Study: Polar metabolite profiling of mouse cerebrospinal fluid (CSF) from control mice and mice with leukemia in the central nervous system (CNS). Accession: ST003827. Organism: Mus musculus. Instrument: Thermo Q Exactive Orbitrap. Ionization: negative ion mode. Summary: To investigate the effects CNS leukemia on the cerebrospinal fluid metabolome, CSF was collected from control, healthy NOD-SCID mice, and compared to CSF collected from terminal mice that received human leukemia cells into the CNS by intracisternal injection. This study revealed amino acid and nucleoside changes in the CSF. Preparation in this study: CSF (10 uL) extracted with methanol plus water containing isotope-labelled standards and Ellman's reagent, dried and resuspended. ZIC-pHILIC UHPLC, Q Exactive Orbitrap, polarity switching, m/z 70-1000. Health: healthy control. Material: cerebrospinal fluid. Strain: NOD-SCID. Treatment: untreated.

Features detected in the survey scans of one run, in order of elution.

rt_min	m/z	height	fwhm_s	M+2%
12.39	99.009	4.4e6	10	-
12.39	249.025	2.5e6	12	-
12.39	310.989	2.3e6	7	-
12.39	215.020	2.0e6	24	-
12.39	331.031	1.7e6	15	-
12.39	244.046	1.7e6	10	-
12.39	197.977	1.4e6	16	-
12.39	309.992	6.5e5	8	-
12.39	423.079	6.1e5	44	-
12.39	135.024	6.0e5	16	-
12.39	285.988	5.6e5	10	-
12.39	235.046	5.5e5	10	-
12.39	312.008	5.4e5	29	-
12.39	431.048	5.3e5	12	-
12.39	90.971	4.9e5	24	-
12.39	112.040	4.7e5	50	-
12.39	247.046	4.6e5	29	-
12.39	231.051	4.6e5	10	-
12.39	288.036	4.5e5	14	-
12.41	319.031	5.1e6	14	3
12.41	199.991	1.5e6	96	-
12.41	270.011	9.0e5	11	-
12.41	178.992	4.6e5	55	-
12.44	152.989	5.0e6	6	-
12.44	350.976	3.7e6	3	-
12.44	416.948	2.8e6	4	-
12.44	276.988	2.6e6	4	-
12.44	100.986	2.2e6	6	-
12.44	110.991	1.8e6	8	-
12.44	321.985	1.7e6	5	-
12.44	260.993	1.6e6	4	-
12.44	333.019	1.3e6	3	-
12.44	366.987	9.6e5	5	-
12.44	164.057	8.4e5	6	-
12.44	125.995	7.6e5	55	-
12.44	233.011	7.5e5	3	-
12.44	269.039	6.8e5	5	-
12.44	602.989	6.6e5	5	-
12.44	315.036	6.0e5	44	-
12.44	228.013	5.9e5	4	-
12.44	193.008	5.5e5	18	-
12.47	362.074	3.3e6	13	-
12.47	137.035	7.8e5	32	-
12.47	82.030	5.4e5	93	-
12.47	400.020	4.7e5	11	-
12.49	338.045	1.1e6	10	-
12.49	453.090	1.1e6	18	-
12.49	350.042	9.0e5	39	-
12.49	239.020	7.1e5	14	-
12.49	321.047	6.6e5	31	-
12.49	197.009	6.3e5	16	-
12.49	243.015	4.9e5	18	-
12.51	313.020	4.5e5	29	-
12.52	153.992	6.6e5	6	-
12.52	135.035	4.7e5	6	-
12.55	335.063	3.4e6	13	-
12.55	351.038	3.2e6	42	-
12.55	108.004	2.5e6	106	-
12.55	313.004	1.9e6	32	-
12.55	390.069	1.8e6	14	-
12.55	458.903	1.3e6	48	-
12.55	432.127	1.1e6	12	-
12.55	237.025	1.0e6	11	-
12.55	421.063	9.2e5	20	12
12.55	375.058	7.4e5	27	-
12.55	333.047	7.0e5	35	-
12.55	201.041	6.5e5	16	-
12.55	373.042	5.6e5	29	-
12.55	433.063	5.5e5	23	-
12.55	300.037	5.1e5	39	-
12.55	363.057	4.8e5	27	-
12.57	107.999	1.7e6	66	-
12.57	197.996	1.2e6	18	-
12.57	154.003	8.9e5	11	-
12.57	382.064	6.1e5	17	-
12.57	206.031	5.7e5	23	-
12.57	377.037	4.6e5	24	-
12.60	362.994	1.9e6	8	-
12.60	426.938	1.8e6	3	-
12.60	257.982	1.6e6	3	-
12.60	198.986	1.0e6	60	-
12.60	460.901	7.1e5	43	-
12.60	397.964	5.8e5	8	-
12.60	273.062	5.7e5	12	-
12.60	177.004	4.9e5	14	-
12.60	259.985	4.9e5	4	-
12.63	116.983	5.3e6	13	-
12.63	153.990	8.8e5	18	-
12.63	345.047	6.6e5	23	-
12.63	419.048	4.8e5	17	-
12.63	278.052	4.5e5	16	-
12.65	352.053	6.8e5	33	-
12.65	241.036	4.5e5	10	-
12.68	117.019	4.8e6	16	-
12.68	330.047	2.9e6	15	-
12.68	291.036	1.6e6	21	-
12.68	136.994	1.5e6	63	-
12.68	197.996	1.3e6	15	-
12.68	257.982	1.3e6	3	-
12.68	108.992	1.3e6	61	-
12.68	125.007	1.2e6	99	-
12.68	154.966	9.1e5	13	-
12.68	154.996	8.2e5	31	-
12.71	213.982	1.7e6	27	-
12.71	130.999	1.5e6	23	-
12.71	360.004	1.3e6	11	-
12.71	151.994	6.6e5	91	-
12.71	393.068	5.7e5	35	-
12.71	259.046	5.5e5	13	-
12.71	213.004	5.2e5	23	-
12.71	135.025	5.0e5	10	-
12.71	287.041	4.8e5	44	-
12.71	357.047	4.8e5	19	-
12.74	257.030	7.1e5	15	-
12.74	410.095	6.1e5	23	-
12.75	461.058	2.0e6	13	-
12.76	99.009	4.3e6	40	-
12.76	304.032	1.4e6	12	-
12.76	197.979	1.2e6	26	-
12.76	201.004	1.2e6	13	-
12.76	289.020	1.0e6	21	-
12.76	270.992	9.6e5	18	-
12.76	260.041	5.0e5	11	-
12.76	171.030	4.5e5	66	-
12.78	387.058	1.3e6	13	-
12.78	372.058	5.9e5	13	-
12.79	349.042	2.7e6	16	-
12.79	185.009	4.4e5	16	-
12.82	219.015	4.4e6	11	-
12.82	297.026	1.1e6	14	-
12.82	197.979	7.9e5	26	-
12.82	154.004	6.4e5	15	-
12.82	153.991	5.0e5	10	-
12.84	317.052	8.4e5	21	-
12.84	135.036	5.4e5	11	-
12.87	331.031	2.0e6	14	-
12.87	141.019	1.0e6	113	-
12.90	362.993	1.8e6	3	81
12.90	426.938	1.7e6	3	8
12.90	257.982	1.4e6	4	-
12.90	265.020	7.0e5	13	-
12.90	512.956	6.7e5	9	-
12.90	134.994	5.1e5	23	-
12.90	295.885	5.0e5	11	-
12.92	96.970	4.3e6	21	-
12.95	221.031	6.2e5	22	-
12.98	117.019	3.9e6	8	-
12.98	278.980	5.1e5	11	-
13.00	259.010	6.4e5	34	-
13.00	135.025	5.4e5	19	-
13.02	261.025	1.3e6	33	-
13.03	257.982	2.0e6	3	-
13.03	512.955	1.9e6	3	6
13.03	321.001	1.0e6	308	-
13.03	426.938	8.2e5	4	-
13.03	259.985	6.8e5	4	-
13.03	256.955	6.6e5	15	-
13.06	118.987	7.5e5	19	-
13.06	112.988	5.3e5	16	-
13.06	197.996	4.8e5	18	-
13.09	237.008	1.1e6	12	-
13.09	204.034	6.4e5	13	-
13.09	216.015	5.0e5	24	-
13.11	137.036	5.0e5	211	-
13.14	248.024	9.1e5	13	-
13.17	235.010	3.9e6	12	-
13.17	273.025	1.6e6	15	-
13.17	353.037	7.5e5	16	-
13.17	309.047	6.5e5	27	-
13.17	320.063	6.2e5	13	-
13.17	362.045	4.6e5	12	-
13.17	276.073	4.6e5	11	-
13.17	306.010	4.5e5	6	-
13.19	99.009	3.2e6	152	-
13.22	239.020	2.8e6	11	-
13.22	361.042	2.6e6	13	-
13.22	145.098	2.0e6	18	-
13.22	301.021	1.3e6	17	-
13.25	257.982	2.1e6	3	-
13.25	304.996	1.6e6	3	-
13.25	271.010	1.4e6	17	-
13.25	512.956	9.6e5	6	-
13.25	289.001	8.4e5	4	-
13.25	259.985	7.6e5	6	-
13.25	197.009	5.7e5	15	-
13.25	351.038	5.4e5	5	-
13.25	479.069	4.7e5	18	-
13.25	407.028	4.4e5	5	-
13.27	321.047	5.8e5	21	-
13.27	96.970	4.3e6	65	-
13.27	219.015	1.4e6	13	-
13.30	159.030	4.0e6	15	-
13.30	275.041	2.4e6	13	-
13.30	372.058	8.6e5	12	-
13.30	243.015	5.6e5	26	-
13.30	330.047	5.2e5	26	-
13.32	426.938	3.4e6	3	14
13.32	362.994	3.2e6	3	73
13.32	275.013	1.7e6	3	-
13.33	228.999	5.0e5	18	-
13.35	257.982	3.9e6	3	-
13.35	259.985	1.4e6	4	-
13.35	276.987	1.1e6	4	-
13.35	185.009	4.6e5	35	-
13.35	260.993	4.6e5	5	-
13.38	245.030	5.1e6	13	3
13.38	204.999	1.7e6	15	-
13.38	345.047	6.6e5	21	-
13.38	197.978	4.7e5	18	-
13.38	279.036	4.6e5	19	-
13.41	169.014	8.3e5	23	-
13.46	213.004	7.2e5	19	-
13.46	345.011	4.7e5	16	7
13.46	393.069	4.5e5	26	-
13.49	95.980	7.3e5	308	-
13.51	247.010	4.4e5	15	-
13.52	143.976	2.8e6	15	-
13.54	126.020	1.7e6	27	-
13.54	265.020	1.2e6	15	-
13.54	341.052	1.1e6	13	-
13.56	391.053	1.0e6	24	-
13.57	198.004	3.0e6	61	-
13.57	303.036	1.6e6	16	-
13.57	333.047	8.2e5	19	-
13.57	215.997	7.9e5	18	-
13.57	187.025	5.9e5	32	-
13.57	315.036	5.8e5	33	-
13.57	259.046	4.6e5	19	-
13.57	197.979	4.5e5	29	-
13.59	306.986	4.6e6	3	9
13.59	362.994	3.5e6	3	64
13.59	426.938	3.1e6	3	13
13.59	275.013	1.9e6	3	-
13.59	257.982	1.2e6	5	-
13.68	127.004	4.5e6	34	-
13.68	131.083	1.8e6	19	-
13.68	405.080	6.2e5	15	-
13.68	195.087	4.4e5	21	-
13.70	89.024	4.7e6	217	-
13.70	431.048	4.5e5	66	-
13.73	183.113	2.6e6	19	-
13.79	362.994	3.9e6	3	57
13.79	257.982	2.8e6	4	-
13.79	426.938	2.6e6	3	12
13.79	275.013	2.5e6	3	-
13.79	259.985	7.2e5	4	-
13.81	287.005	1.1e6	16	-
13.81	419.048	8.7e5	33	-
13.81	313.020	4.4e5	46	-
13.84	76.970	7.8e5	325	-
13.84	140.983	4.9e5	13	-
13.87	257.030	6.8e5	29	-
13.89	335.063	6.5e5	19	-
13.89	343.031	9.9e5	44	-
13.89	317.016	7.5e5	45	-
13.89	157.014	6.9e5	15	-
13.89	237.125	5.9e5	233	-
13.95	231.015	1.4e6	16	-
13.95	334.042	6.2e5	15	-
13.95	437.058	5.5e5	19	-
13.95	321.047	4.9e5	13	-
13.97	283.010	6.7e5	21	-
13.99	362.994	1.6e6	3	-
13.99	426.938	1.4e6	3	-
14.00	218.031	8.1e5	11	-
14.00	146.046	6.6e5	58	-
14.03	359.026	1.1e6	16	-
14.03	313.004	9.4e5	130	-
14.03	308.026	5.1e5	14	-
14.03	96.977	5.1e5	298	-
14.05	255.015	1.1e6	13	-
14.05	225.004	6.3e5	29	-
14.11	362.994	2.5e6	5	72
14.11	275.013	1.9e6	6	-
14.11	257.982	1.8e6	4	20
14.11	152.989	6.4e5	8	-
14.11	335.026	4.8e5	42	-
14.13	306.986	3.9e6	10	-
14.13	426.938	1.7e6	5	12
14.22	163.113	4.7e5	301	-
14.22	315.047	4.5e5	13	-
14.27	259.010	9.1e5	21	-
14.30	273.025	1.6e6	17	-
14.33	362.994	2.3e6	3	-
14.33	257.982	9.7e5	4	-
14.33	397.965	5.5e5	3	-
14.33	329.052	4.6e5	74	-
14.35	173.009	2.0e6	18	-
14.35	360.058	1.6e6	11	1
14.35	370.042	7.1e5	18	-
14.35	228.999	6.3e5	13	-
14.40	389.037	4.9e5	32	-
14.41	285.026	5.9e5	69	-
14.43	362.994	2.2e6	4	72
14.43	426.938	1.8e6	4	14
14.43	275.013	1.7e6	4	5
14.43	257.982	8.4e5	5	-
14.43	197.009	8.0e5	23	-
14.43	307.989	5.2e5	3	-
14.43	259.985	4.9e5	4	-
14.46	227.020	3.3e6	31	-
14.57	319.031	2.6e6	15	3
14.60	271.010	1.5e6	31	-
14.60	289.020	9.8e5	21	-
14.60	116.929	7.2e5	70	-
14.62	112.937	2.5e6	42	-
14.62	194.906	2.5e6	122	-
14.68	287.005	7.3e5	17	-
14.75	291.036	4.6e5	13	-
14.76	112.937	4.2e6	15	-
14.76	75.009	2.9e6	36	-
14.76	299.005	1.6e6	16	-
14.78	145.014	5.5e6	15	-
14.80	562.973	5.4e5	28	-
14.81	149.009	7.0e5	13	-
14.92	263.005	4.4e5	12	-
14.95	325.021	4.9e5	17	-
14.97	272.883	7.9e5	93	-
15.00	228.999	8.7e5	12	-
15.11	364.992	1.7e6	6	12
15.11	426.938	1.2e6	6	12
15.11	257.982	6.9e5	4	-
15.11	166.054	6.3e5	296	-
15.11	313.020	6.0e5	16	-
15.16	123.999	3.0e6	50	-
15.19	96.970	3.0e6	41	-
15.19	91.040	5.2e5	296	-
15.24	335.026	1.5e6	11	-
15.24	381.988	1.1e6	15	-
15.24	419.048	4.8e5	22	-
15.27	145.014	4.8e6	11	-
15.38	88.004	1.6e6	8	-
15.41	145.014	4.7e6	6	-
15.41	213.999	6.2e5	60	-
15.41	304.998	5.9e5	17	-
15.41	254.982	4.4e5	12	-
15.49	75.009	2.3e6	21	-
15.49	153.992	4.7e5	10	-
15.52	88.004	1.5e6	26	-
15.54	147.030	4.8e6	97	-
15.54	378.989	2.2e6	18	-
15.62	411.999	9.5e5	15	5
15.71	381.971	1.1e6	26	-
15.71	445.952	4.6e5	21	-
15.78	444.948	2.6e6	21	-
15.81	245.954	7.0e5	22	-
15.89	141.002	3.8e6	19	-
15.89	245.039	1.4e6	354	-
15.89	184.992	1.1e6	19	-
15.92	231.992	5.1e5	16	-
16.03	96.970	2.9e6	83	-
16.03	99.009	1.6e6	24	-
16.08	275.013	5.0e6	3	5
16.08	145.014	5.0e6	23	-
16.08	257.982	3.7e6	3	-
16.08	88.988	3.0e6	15	-
16.08	123.999	2.9e6	32	-
16.08	259.985	1.5e6	3	-
16.08	276.988	9.5e5	3	-
16.08	152.989	8.8e5	6	-
16.08	333.019	8.5e5	3	-
16.08	416.948	8.1e5	4	-
16.08	350.976	7.3e5	5	-
16.08	118.999	6.6e5	67	-
16.08	269.039	4.8e5	4	-
16.08	260.993	4.6e5	4	-
16.08	245.015	4.4e5	3	-
16.08	138.986	4.3e5	6	-
16.14	214.984	8.3e5	15	-
16.19	75.009	2.1e6	18	-
16.22	129.019	4.5e6	62	-
16.22	99.009	1.6e6	28	-
16.27	395.969	3.2e6	3	-
16.27	426.938	1.5e6	3	11
16.27	257.982	5.7e5	3	-
16.30	241.036	5.4e5	54	-
16.44	106.996	5.1e6	52	-
16.44	145.014	4.2e6	36	-
16.44	120.067	1.5e6	309	-
16.46	88.988	2.6e6	16	-
16.46	117.019	2.1e6	33	-
16.46	88.004	1.4e6	15	-
16.46	101.024	9.3e5	144	-
16.49	137.036	4.8e5	26	-
16.54	257.982	5.0e6	3	8
16.54	364.991	1.8e6	3	9
16.54	259.985	1.5e6	3	-
16.54	426.938	1.4e6	3	12
16.54	152.989	8.9e5	6	-
16.54	350.976	8.4e5	3	-
16.54	138.986	7.8e5	6	-
16.54	276.988	7.7e5	5	-
16.54	416.948	7.5e5	5	-
16.60	88.988	2.5e6	21	-
16.63	75.009	2.1e6	15	-
16.63	231.974	8.6e5	18	-
16.65	120.067	1.5e6	20	-
16.65	172.958	1.3e6	125	-
16.65	137.036	4.7e5	8	-
16.71	94.993	5.5e5	146	-
